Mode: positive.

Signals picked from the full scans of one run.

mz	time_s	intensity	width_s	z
433.256	557	2.4e1	3	-
321.047	557	7.1e0	4	-
114.974	558	1.2e1	4	-
113.018	558	1.2e1	3	-
288.291	559	1.3e1	4	-
130.012	559	8.1e0	4	-
141.960	559	4.9e1	7	-
153.986	560	8.9e0	3	-
143.965	561	1.6e1	10	-
130.013	561	9.1e0	6	-
184.988	562	1.4e1	4	-
130.013	562	9.1e0	6	-
130.969	563	5.5e1	11	-
140.960	563	8.3e0	4	-
139.993	563	2.3e1	5	-
128.954	564	4.6e1	19	-
171.993	564	1.8e1	6	-
387.178	564	1.8e1	4	-
113.017	564	9.1e0	3	-
115.967	565	2.0e1	10	-
154.998	565	2.0e1	4	-
143.960	565	1.9e1	6	-
111.985	566	2.0e1	7	-
158.006	566	1.6e1	11	-
117.962	566	1.2e1	6	-
100.010	566	8.3e0	5	-
293.216	566	9.1e0	3	-
114.969	567	8.1e0	4	-
165.980	567	8.7e0	4	-
156.969	568	1.4e1	5	-
112.516	569	1.0e1	11	-
100.512	570	1.9e1	5	-
115.965	572	2.5e1	8	-
186.961	573	5.1e1	20	-
130.969	573	4.6e1	19	-
137.987	573	7.1e0	4	-
126.966	574	9.3e0	4	-
194.121	575	1.2e1	5	-
113.020	575	1.2e1	14	-
111.522	575	2.0e1	29	-
171.992	575	1.0e1	4	-
275.209	576	2.0e1	6	-
114.972	576	1.3e1	6	-
156.972	576	9.1e0	5	-
149.951	576	7.1e0	4	-
154.996	577	2.1e1	8	-
159.964	577	1.4e1	5	-
117.962	577	8.1e0	6	-
158.001	577	1.1e1	6	-
112.963	577	9.7e0	7	-
243.882	578	6.5e0	4	-
111.519	579	1.2e1	3	-
137.978	580	7.1e0	3	-
115.969	580	2.2e1	21	-
112.519	580	1.1e1	5	-
153.983	580	7.5e0	3	-
154.990	581	2.1e1	7	-
182.981	581	1.9e1	2	-
100.013	581	8.1e0	8	-
101.074	581	9.1e0	4	-
186.958	582	4.0e1	5	-
1179.652	582	1.1e1	6	-
130.010	582	9.1e0	3	-
145.957	582	9.8e0	3	-
110.021	583	3.3e1	27	-
241.887	583	2.2e1	4	-
130.971	584	5.1e1	16	-
275.206	585	2.7e1	6	-
182.972	585	1.7e1	3	-
293.221	585	1.4e1	4	-
111.981	585	1.4e1	5	-
102.130	585	7.1e0	4	-
128.954	586	4.9e1	37	-
186.960	586	5.2e1	6	-
243.894	586	9.1e0	7	-
183.086	587	3.5e1	12	-
241.891	587	2.4e1	9	-
139.993	587	2.3e1	7	-
1191.891	587	7.1e0	6	-
111.987	588	1.8e1	13	-
126.963	588	7.1e0	5	-
159.966	588	1.1e1	5	-
182.989	590	1.4e1	5	-
100.510	591	2.3e1	32	-
112.959	592	1.0e1	3	-
303.890	593	1.2e1	8	-
171.994	593	1.1e1	6	-
126.958	593	8.1e0	3	-
1179.404	594	9.1e0	4	-
130.012	594	6.4e0	4	-
258.896	594	1.1e1	7	-
165.991	596	7.1e0	5	-
446.262	596	2.9e1	9	-
953.317	596	1.0e1	5	-
604.367	596	8.1e0	6	-
953.501	596	6.1e0	4	-
113.012	597	9.1e0	5	-
101.074	598	7.1e0	4	-
943.497	599	7.1e0	3	-
953.090	599	7.1e0	4	-
